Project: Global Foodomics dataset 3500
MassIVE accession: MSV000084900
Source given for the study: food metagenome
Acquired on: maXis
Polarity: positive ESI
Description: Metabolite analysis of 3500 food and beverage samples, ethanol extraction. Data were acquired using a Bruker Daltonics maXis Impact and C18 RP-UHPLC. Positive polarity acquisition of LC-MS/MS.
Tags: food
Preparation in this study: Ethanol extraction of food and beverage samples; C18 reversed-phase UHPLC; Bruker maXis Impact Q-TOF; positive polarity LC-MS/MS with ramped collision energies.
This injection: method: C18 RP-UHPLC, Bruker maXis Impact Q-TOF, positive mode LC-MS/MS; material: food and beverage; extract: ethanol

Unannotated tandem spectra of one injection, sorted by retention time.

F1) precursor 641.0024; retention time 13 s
[296.067 ... 100 / 236.993 ... 14 / 297.069 ... 10 / 298.065 ... 9 / 104.107 ... 7 / 238.992 ... 2 / 299.069 ... 1 / 208.972 ... 1]

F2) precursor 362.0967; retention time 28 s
[203.053 ... 100 / 127.040 ... 61 / 185.041 ... 29 / 279.041 ... 27 / 219.017 ... 22 / 200.046 ... 18 / 191.041 ... 17 / 261.029 ... 17 / 145.049 ... 16 / 155.029 ... 15]

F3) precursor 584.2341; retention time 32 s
[166.086 ... 100 / 120.081 ... 63 / 167.090 ... 11 / 121.084 ... 6 / 149.060 ... 6 / 131.049 ... 2 / 107.049 ... 2]

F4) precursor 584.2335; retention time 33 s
[166.086 ... 100 / 120.081 ... 76 / 167.089 ... 11 / 149.060 ... 7 / 121.085 ... 6 / 107.049 ... 3 / 131.050 ... 2 / 103.055 ... 1]

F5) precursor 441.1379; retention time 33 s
[441.137 ... 100 / 139.039 ... 19 / 281.107 ... 8 / 123.080 ... 5 / 121.028 ... 4 / 317.084 ... 3 / 122.069 ... 3 / 219.018 ... 3 / 140.041 ... 2 / 439.195 ... 2]

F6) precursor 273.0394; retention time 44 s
[121.030 ... 100 / 212.025 ... 31 / 248.022 ... 28 / 110.976 ... 24 / 230.034 ... 22 / 194.013 ... 20 / 128.002 ... 17 / 194.996 ... 16 / 266.032 ... 15 / 109.992 ... 15]

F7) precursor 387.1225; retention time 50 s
[88.022 ... 100 / 191.049 ... 94 / 174.022 ... 30 / 167.073 ... 11 / 76.022 ... 10 / 223.042 ... 10 / 177.055 ... 9 / 76.040 ... 6 / 162.021 ... 5 / 145.047 ... 5]

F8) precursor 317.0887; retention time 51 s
[121.065 ... 100 / 179.046 ... 71 / 158.997 ... 36 / 177.007 ... 32 / 237.030 ... 31 / 98.975 ... 29 / 219.019 ... 28 / 116.985 ... 13 / 201.008 ... 12 / 261.028 ... 11]

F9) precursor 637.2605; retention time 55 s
[188.071 ... 100 / 205.097 ... 39 / 189.074 ... 13 / 146.060 ... 7 / 206.101 ... 5 / 159.092 ... 3 / 144.080 ... 2 / 132.081 ... 1 / 190.077 ... 1]

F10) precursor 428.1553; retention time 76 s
[176.071 ... 100 / 266.103 ... 51 / 428.158 ... 23 / 177.075 ... 20 / 267.112 ... 11 / 107.051 ... 11 / 97.029 ... 10 / 152.068 ... 9 / 142.048 ... 9 / 201.005 ... 9]

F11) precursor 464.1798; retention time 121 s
[265.143 ... 100 / 247.133 ... 62 / 449.178 ... 35 / 201.128 ... 31 / 203.109 ... 29 / 321.106 ... 20 / 175.113 ... 20 / 339.117 ... 19 / 229.125 ... 19 / 303.097 ... 19]

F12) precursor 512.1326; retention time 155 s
[159.044 ... 100 / 179.048 ... 28 / 162.021 ... 17 / 233.059 ... 12 / 160.047 ... 9 / 76.023 ... 6 / 308.091 ... 5 / 205.053 ... 5 / 437.101 ... 5 / 144.012 ... 4]

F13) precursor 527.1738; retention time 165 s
[527.175 ... 100 / 317.086 ... 22 / 232.072 ... 15 / 233.076 ... 9 / 159.045 ... 5 / 496.152 ... 5 / 127.036 ... 5]

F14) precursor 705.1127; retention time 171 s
[483.061 ... 100 / 279.018 ... 38 / 465.050 ... 33 / 297.029 ... 31 / 484.064 ... 24 / 261.007 ... 14 / 466.054 ... 8 / 447.040 ... 5 / 280.021 ... 5 / 485.064 ... 5]

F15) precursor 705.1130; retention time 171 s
[483.060 ... 100 / 279.018 ... 42 / 297.028 ... 39 / 465.049 ... 31 / 484.064 ... 22 / 261.007 ... 14 / 466.052 ... 8 / 447.040 ... 5 / 280.020 ... 5 / 298.032 ... 5]

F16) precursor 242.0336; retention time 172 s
[159.044 ... 100 / 131.050 ... 33 / 103.054 ... 10 / 160.046 ... 10 / 189.022 ... 5 / 207.034 ... 5 / 225.042 ... 5 / 235.026 ... 3 / 217.016 ... 3 / 223.027 ... 3]

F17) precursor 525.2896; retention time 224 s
[525.289 ... 100 / 354.177 ... 23 / 242.149 ... 21 / 226.119 ... 19 / 229.081 ... 11 / 132.102 ... 11 / 243.136 ... 10 / 197.131 ... 7 / 343.134 ... 6 / 198.124 ... 5]

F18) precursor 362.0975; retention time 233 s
[203.054 ... 100 / 185.043 ... 29 / 219.018 ... 24 / 200.043 ... 18 / 191.039 ... 16 / 177.007 ... 16 / 261.029 ... 16 / 145.052 ... 13 / 279.037 ... 12 / 158.999 ... 11]

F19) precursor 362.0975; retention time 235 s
[203.052 ... 100 / 185.043 ... 23 / 200.047 ... 20 / 127.040 ... 18 / 261.029 ... 18 / 279.036 ... 17 / 191.039 ... 16 / 201.008 ... 15 / 219.019 ... 15 / 158.996 ... 11]

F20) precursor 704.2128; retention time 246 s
[365.106 ... 100 / 362.097 ... 21 / 281.069 ... 18 / 185.043 ... 7 / 366.108 ... 6 / 203.055 ... 6 / 272.065 ... 6 / 200.045 ... 5 / 145.049 ... 5 / 163.060 ... 5]

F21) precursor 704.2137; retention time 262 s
[365.105 ... 100 / 281.072 ... 23 / 362.099 ... 17 / 203.052 ... 10 / 366.107 ... 9 / 333.061 ... 7 / 163.061 ... 5 / 185.040 ... 5 / 311.084 ... 5 / 191.040 ... 4]

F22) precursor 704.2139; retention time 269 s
[365.105 ... 100 / 281.071 ... 22 / 362.097 ... 21 / 203.054 ... 7 / 185.041 ... 7 / 366.106 ... 7 / 145.049 ... 6 / 191.041 ... 4 / 163.057 ... 4 / 272.067 ... 4]

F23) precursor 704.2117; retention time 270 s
[365.106 ... 100 / 281.070 ... 23 / 362.097 ... 21 / 272.067 ... 14 / 366.108 ... 9 / 203.052 ... 6 / 200.043 ... 6 / 185.044 ... 5 / 145.052 ... 4 / 669.338 ... 4]

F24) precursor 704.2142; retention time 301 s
[365.105 ... 100 / 281.069 ... 19 / 362.097 ... 18 / 203.055 ... 11 / 366.107 ... 9 / 145.048 ... 8 / 272.066 ... 8 / 200.044 ... 6 / 163.062 ... 5 / 185.043 ... 4]

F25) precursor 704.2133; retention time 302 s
[365.106 ... 100 / 281.071 ... 20 / 362.096 ... 19 / 366.109 ... 9 / 200.045 ... 9 / 145.050 ... 7 / 203.052 ... 7 / 272.067 ... 6 / 163.061 ... 5 / 191.042 ... 3]

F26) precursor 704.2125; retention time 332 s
[365.106 ... 100 / 362.096 ... 22 / 281.071 ... 21 / 366.110 ... 10 / 200.043 ... 7 / 163.060 ... 7 / 272.065 ... 6 / 145.049 ... 6 / 203.051 ... 6 / 185.043 ... 4]

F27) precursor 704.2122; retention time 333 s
[365.106 ... 100 / 362.097 ... 24 / 281.069 ... 24 / 200.043 ... 10 / 272.066 ... 10 / 203.053 ... 9 / 366.109 ... 9 / 145.049 ... 8 / 163.059 ... 5 / 185.042 ... 4]

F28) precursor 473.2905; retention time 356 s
[137.060 ... 100 / 203.107 ... 21 / 175.075 ... 15 / 163.077 ... 12 / 138.062 ... 10 / 279.039 ... 10 / 177.090 ... 8 / 219.016 ... 8 / 437.277 ... 7 / 189.094 ... 6]

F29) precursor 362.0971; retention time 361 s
[203.053 ... 100 / 279.040 ... 58 / 191.040 ... 50 / 200.044 ... 47 / 219.019 ... 46 / 127.040 ... 39 / 261.029 ... 36 / 155.029 ... 36 / 189.007 ... 32 / 185.043 ... 32]

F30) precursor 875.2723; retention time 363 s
[362.096 ... 100 / 281.071 ... 31 / 533.156 ... 10 / 272.065 ... 9 / 363.098 ... 6 / 200.043 ... 5 / 441.092 ... 4 / 533.657 ... 4 / 723.190 ... 3 / 534.156 ... 2]

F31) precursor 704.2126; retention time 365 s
[365.106 ... 100 / 362.097 ... 34 / 281.071 ... 32 / 366.111 ... 10 / 200.045 ... 9 / 272.066 ... 7 / 163.059 ... 6 / 191.037 ... 6 / 145.050 ... 6 / 185.040 ... 5]

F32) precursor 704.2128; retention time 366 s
[365.105 ... 100 / 281.071 ... 39 / 362.097 ... 29 / 272.065 ... 10 / 366.109 ... 9 / 203.052 ... 7 / 200.045 ... 7 / 185.042 ... 7 / 163.060 ... 7 / 145.050 ... 6]

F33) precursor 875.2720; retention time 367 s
[362.098 ... 100 / 281.070 ... 34 / 363.100 ... 12 / 533.156 ... 9 / 272.063 ... 6 / 200.044 ... 5 / 441.090 ... 5 / 282.076 ... 4 / 145.048 ... 4 / 364.093 ... 4]

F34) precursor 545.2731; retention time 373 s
[285.242 ... 100 / 155.009 ... 18 / 286.246 ... 18 / 98.985 ... 8 / 211.208 ... 6 / 279.031 ... 5 / 243.025 ... 4 / 261.036 ... 4 / 153.053 ... 4 / 173.017 ... 4]

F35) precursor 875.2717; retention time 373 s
[362.097 ... 100 / 281.069 ... 32 / 363.096 ... 11 / 272.065 ... 9 / 533.154 ... 6 / 441.086 ... 5 / 191.042 ... 4 / 200.043 ... 3 / 364.095 ... 3 / 321.050 ... 3]

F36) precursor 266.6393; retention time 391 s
[184.071 ... 100 / 125.000 ... 85 / 104.107 ... 73 / 198.969 ... 38 / 86.098 ... 37 / 190.964 ... 36 / 172.950 ... 34 / 154.941 ... 33 / 180.961 ... 32 / 216.980 ... 31]

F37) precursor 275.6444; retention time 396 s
[184.074 ... 100 / 104.106 ... 56 / 256.004 ... 50 / 124.999 ... 36 / 214.939 ... 32 / 131.002 ... 32 / 198.970 ... 30 / 86.098 ... 30 / 216.978 ... 29 / 112.991 ... 26]

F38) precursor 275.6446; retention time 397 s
[184.074 ... 100 / 104.107 ... 39 / 256.004 ... 30 / 131.003 ... 26 / 237.991 ... 22 / 214.940 ... 21 / 125.000 ... 21 / 198.962 ... 20 / 172.954 ... 19 / 136.929 ... 17]

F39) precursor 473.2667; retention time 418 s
[433.232 ... 100 / 313.274 ... 57 / 449.197 ... 36 / 308.946 ... 22 / 467.210 ... 21 / 228.977 ... 13 / 434.235 ... 13 / 314.278 ... 13 / 195.003 ... 12 / 415.222 ... 12]

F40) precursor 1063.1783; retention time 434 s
[544.337 ... 100 / 104.107 ... 30 / 545.342 ... 26 / 485.264 ... 26 / 339.288 ... 10 / 480.308 ... 9 / 522.357 ... 9 / 1063.179 ... 7 / 486.269 ... 6 / 541.327 ... 5]

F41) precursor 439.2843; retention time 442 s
[231.065 ... 100 / 439.284 ... 55 / 229.050 ... 44 / 245.080 ... 41 / 243.065 ... 33 / 213.054 ... 32 / 227.070 ... 25 / 232.068 ... 21 / 137.059 ... 17 / 123.045 ... 13]

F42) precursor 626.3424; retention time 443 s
[623.032 ... 100 / 467.298 ... 61 / 449.288 ... 56 / 624.035 ... 28 / 455.286 ... 18 / 464.290 ... 14 / 127.039 ... 13 / 450.290 ... 13 / 242.135 ... 13 / 381.233 ... 12]

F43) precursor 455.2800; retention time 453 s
[339.289 ... 100 / 151.075 ... 35 / 155.010 ... 19 / 195.003 ... 18 / 340.295 ... 13 / 137.024 ... 11 / 265.250 ... 10 / 121.102 ... 10 / 98.983 ... 8 / 379.278 ... 7]

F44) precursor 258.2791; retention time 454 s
[154.942 ... 100 / 136.931 ... 100 / 172.952 ... 66 / 190.962 ... 54 / 228.980 ... 26 / 210.970 ... 22 / 192.958 ... 21 / 118.920 ... 20 / 246.990 ... 8 / 256.299 ... 8]

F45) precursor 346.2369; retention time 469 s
[184.074 ... 100 / 311.191 ... 26 / 125.000 ... 24 / 149.011 ... 13 / 112.029 ... 12 / 137.060 ... 12 / 131.002 ... 10 / 329.200 ... 8 / 284.269 ... 8 / 104.105 ... 8]

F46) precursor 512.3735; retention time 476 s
[348.242 ... 100 / 348.744 ... 64 / 311.189 ... 63 / 230.136 ... 51 / 329.199 ... 49 / 223.048 ... 20 / 349.247 ... 16 / 193.117 ... 15 / 112.028 ... 14 / 293.179 ... 13]

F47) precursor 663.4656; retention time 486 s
[663.465 ... 100 / 184.072 ... 3 / 622.036 ... 2 / 339.294 ... 2 / 364.281 ... 2 / 95.086 ... 1 / 394.198 ... 1 / 661.396 ... 1 / 504.353 ... 1 / 247.205 ... 1]

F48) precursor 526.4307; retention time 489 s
[133.086 ... 100 / 184.071 ... 74 / 89.058 ... 44 / 177.111 ... 42 / 327.201 ... 39 / 523.364 ... 28 / 524.369 ... 27 / 337.207 ... 19 / 125.003 ... 16 / 328.209 ... 13]

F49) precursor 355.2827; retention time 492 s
[355.281 ... 100 / 335.186 ... 13 / 317.175 ... 8 / 318.182 ... 3 / 118.086 ... 3]

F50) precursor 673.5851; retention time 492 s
[348.287 ... 100 / 184.073 ... 64 / 349.291 ... 24 / 347.258 ... 3 / 185.076 ... 3 / 350.298 ... 2 / 125.001 ... 1 / 227.124 ... 1]

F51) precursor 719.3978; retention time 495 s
[719.398 ... 100 / 184.073 ... 4 / 121.063 ... 4 / 317.084 ... 2 / 368.183 ... 1 / 483.266 ... 1 / 717.385 ... 1 / 390.295 ... 1 / 716.910 ... 1 / 368.691 ... 1]

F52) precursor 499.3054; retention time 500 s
[137.059 ... 100 / 163.075 ... 70 / 497.285 ... 70 / 177.092 ... 61 / 153.019 ... 51 / 373.272 ... 49 / 151.076 ... 29 / 191.108 ... 21 / 164.078 ... 17 / 178.095 ... 16]

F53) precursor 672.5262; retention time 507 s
[133.085 ... 100 / 177.113 ... 92 / 349.273 ... 58 / 459.276 ... 47 / 622.029 ... 45 / 184.074 ... 43 / 263.235 ... 34 / 342.278 ... 33 / 89.061 ... 33 / 213.113 ... 32]

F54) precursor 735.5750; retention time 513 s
[379.281 ... 100 / 184.073 ... 86 / 733.447 ... 76 / 380.286 ... 26 / 732.438 ... 10 / 380.243 ... 8 / 545.353 ... 8 / 546.345 ... 6 / 185.074 ... 6 / 438.209 ... 5]

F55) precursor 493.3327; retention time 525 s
[437.269 ... 100 / 438.271 ... 49 / 137.059 ... 23 / 257.084 ... 18 / 491.323 ... 17 / 163.075 ... 16 / 258.088 ... 16 / 271.096 ... 16 / 184.075 ... 15 / 255.104 ... 13]

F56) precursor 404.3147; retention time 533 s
[404.314 ... 100 / 149.058 ... 11]

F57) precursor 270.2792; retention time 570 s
[270.281 ... 100 / 252.270 ... 15 / 84.081 ... 13 / 83.087 ... 11 / 98.098 ... 5 / 85.104 ... 4 / 70.066 ... 4]

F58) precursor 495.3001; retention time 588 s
[495.300 ... 100 / 494.566 ... 28 / 495.569 ... 11 / 495.127 ... 1]

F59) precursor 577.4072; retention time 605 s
[577.409 ... 100 / 241.141 ... 28 / 493.390 ... 18 / 239.124 ... 14 / 339.287 ... 11 / 297.167 ... 10 / 295.154 ... 9 / 574.495 ... 7 / 494.389 ... 6 / 575.502 ... 5]

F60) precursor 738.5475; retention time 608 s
[738.549 ... 100 / 597.488 ... 25 / 598.491 ... 11 / 353.342 ... 11 / 321.317 ... 6 / 303.304 ... 4 / 599.495 ... 2 / 354.345 ... 2 / 135.115 ... 1 / 337.275 ... 1]

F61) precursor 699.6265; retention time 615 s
[520.509 ... 100 / 361.309 ... 98 / 184.074 ... 81 / 262.253 ... 62 / 538.521 ... 35 / 521.508 ... 31 / 282.279 ... 26 / 362.311 ... 25 / 256.261 ... 16 / 539.521 ... 12]

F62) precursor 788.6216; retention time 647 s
[608.562 ... 100 / 626.573 ... 64 / 184.073 ... 59 / 609.564 ... 45 / 280.263 ... 30 / 627.574 ... 28 / 262.252 ... 25 / 590.550 ... 22 / 298.275 ... 20 / 785.549 ... 13]

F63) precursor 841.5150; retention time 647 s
[615.497 ... 100 / 184.074 ... 66 / 616.498 ... 41 / 841.508 ... 33 / 351.249 ... 9 / 605.296 ... 8 / 617.501 ... 7 / 577.267 ... 6 / 379.281 ... 5 / 339.287 ... 4]

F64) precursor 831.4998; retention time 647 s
[283.019 ... 100 / 184.073 ... 50 / 575.503 ... 39 / 831.497 ... 31 / 549.489 ... 17 / 573.485 ... 15 / 576.508 ... 14 / 550.489 ... 8 / 284.022 ... 8 / 829.573 ... 7]

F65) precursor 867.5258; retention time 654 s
[641.511 ... 100 / 642.516 ... 42 / 867.522 ... 28 / 643.517 ... 10 / 603.279 ... 9 / 377.268 ... 7 / 379.284 ... 7 / 863.636 ... 6 / 864.500 ... 5 / 864.642 ... 5]

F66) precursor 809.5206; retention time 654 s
[549.488 ... 100 / 550.492 ... 41 / 634.580 ... 14 / 184.073 ... 11 / 652.585 ... 7 / 547.473 ... 7 / 551.495 ... 6 / 237.220 ... 5 / 239.235 ... 3 / 280.262 ... 3]

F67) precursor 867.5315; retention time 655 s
[641.512 ... 100 / 642.515 ... 44 / 867.529 ... 28 / 863.643 ... 12 / 377.268 ... 11 / 864.645 ... 10 / 643.517 ... 9 / 603.281 ... 7 / 379.285 ... 5 / 605.296 ... 4]

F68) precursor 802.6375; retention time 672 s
[184.073 ... 100 / 622.577 ... 95 / 640.583 ... 45 / 623.577 ... 36 / 280.263 ... 30 / 641.591 ... 20 / 800.581 ... 19 / 799.570 ... 18 / 604.570 ... 14 / 262.251 ... 14]

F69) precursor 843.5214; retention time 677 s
[617.512 ... 100 / 618.514 ... 44 / 843.529 ... 38 / 184.074 ... 36 / 841.622 ... 15 / 619.520 ... 12 / 605.301 ... 11 / 353.271 ... 10 / 579.285 ... 9 / 840.649 ... 8]

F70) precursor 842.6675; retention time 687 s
[662.607 ... 100 / 839.642 ... 62 / 680.619 ... 61 / 663.611 ... 53 / 280.264 ... 36 / 184.073 ... 34 / 681.622 ... 32 / 838.639 ... 23 / 262.253 ... 22 / 840.644 ... 20]

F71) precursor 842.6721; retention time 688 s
[839.642 ... 100 / 662.608 ... 90 / 680.621 ... 57 / 663.614 ... 47 / 280.265 ... 39 / 838.641 ... 38 / 840.647 ... 36 / 184.074 ... 32 / 681.627 ... 32 / 262.254 ... 27]

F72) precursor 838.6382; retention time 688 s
[838.639 ... 100 / 662.608 ... 38 / 184.073 ... 26 / 680.621 ... 24 / 663.610 ... 13 / 280.263 ... 12 / 681.623 ... 7 / 298.272 ... 4 / 262.254 ... 4 / 424.377 ... 3]

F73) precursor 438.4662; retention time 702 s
[438.467 ... 100 / 436.452 ... 81 / 184.167 ... 17 / 242.251 ... 5 / 436.379 ... 4]

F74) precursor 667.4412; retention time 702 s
[667.451 ... 100 / 569.456 ... 32 / 547.473 ... 28 / 548.478 ... 17 / 570.462 ... 11 / 651.427 ... 8 / 664.552 ... 8 / 665.528 ... 7 / 431.213 ... 6 / 631.560 ... 6]

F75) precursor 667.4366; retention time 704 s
[547.471 ... 100 / 569.455 ... 78 / 496.267 ... 71 / 548.479 ... 52 / 552.339 ... 46 / 570.454 ... 36 / 120.967 ... 31 / 631.585 ... 27 / 651.429 ... 25 / 132.102 ... 25]

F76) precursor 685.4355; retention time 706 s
[685.436 ... 100 / 665.461 ... 1]

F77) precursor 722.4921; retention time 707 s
[607.391 ... 100 / 551.329 ... 89 / 663.454 ... 82 / 685.436 ... 76 / 495.266 ... 66 / 608.394 ... 42 / 664.457 ... 39 / 552.332 ... 33 / 496.269 ... 22 / 686.439 ... 21]

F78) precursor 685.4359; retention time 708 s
[685.436 ... 100 / 609.402 ... 1]

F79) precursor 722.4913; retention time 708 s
[607.391 ... 100 / 551.328 ... 92 / 663.453 ... 80 / 495.266 ... 73 / 685.436 ... 64 / 608.395 ... 41 / 664.457 ... 37 / 552.332 ... 33 / 496.270 ... 22 / 686.439 ... 17]

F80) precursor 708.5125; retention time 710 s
[607.391 ... 100 / 551.329 ... 88 / 663.453 ... 79 / 495.266 ... 59 / 608.396 ... 42 / 664.457 ... 39 / 552.331 ... 28 / 496.269 ... 23 / 439.206 ... 10 / 665.463 ... 10]

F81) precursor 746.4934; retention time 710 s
[551.328 ... 100 / 607.391 ... 90 / 663.452 ... 69 / 495.266 ... 68 / 608.396 ... 38 / 664.454 ... 32 / 552.334 ... 30 / 496.271 ... 17 / 87.056 ... 13 / 553.333 ... 10]

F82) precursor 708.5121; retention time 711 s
[551.329 ... 100 / 607.389 ... 97 / 495.268 ... 95 / 663.455 ... 79 / 552.333 ... 44 / 608.393 ... 41 / 496.271 ... 37 / 664.457 ... 29 / 439.205 ... 14 / 665.461 ... 12]

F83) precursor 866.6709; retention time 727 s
[866.670 ... 100]

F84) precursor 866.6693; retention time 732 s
[866.669 ... 100 / 643.525 ... 7 / 690.643 ... 1 / 864.664 ... 1 / 339.291 ... 1]

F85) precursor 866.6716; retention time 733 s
[866.670 ... 100 / 643.533 ... 5 / 644.525 ... 2 / 379.284 ... 2 / 605.292 ... 1 / 690.639 ... 1]

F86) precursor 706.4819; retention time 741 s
[706.483 ... 100 / 438.289 ... 5]

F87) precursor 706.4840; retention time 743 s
[706.484 ... 100 / 703.472 ... 5 / 380.239 ... 5]

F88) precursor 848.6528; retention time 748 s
[848.658 ... 100 / 286.989 ... 3 / 846.644 ... 2]

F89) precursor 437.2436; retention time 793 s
[154.943 ... 100 / 172.952 ... 91 / 136.931 ... 84 / 190.963 ... 68 / 316.994 ... 60 / 228.978 ... 45 / 298.982 ... 43 / 256.974 ... 33 / 238.962 ... 30 / 335.006 ... 23]
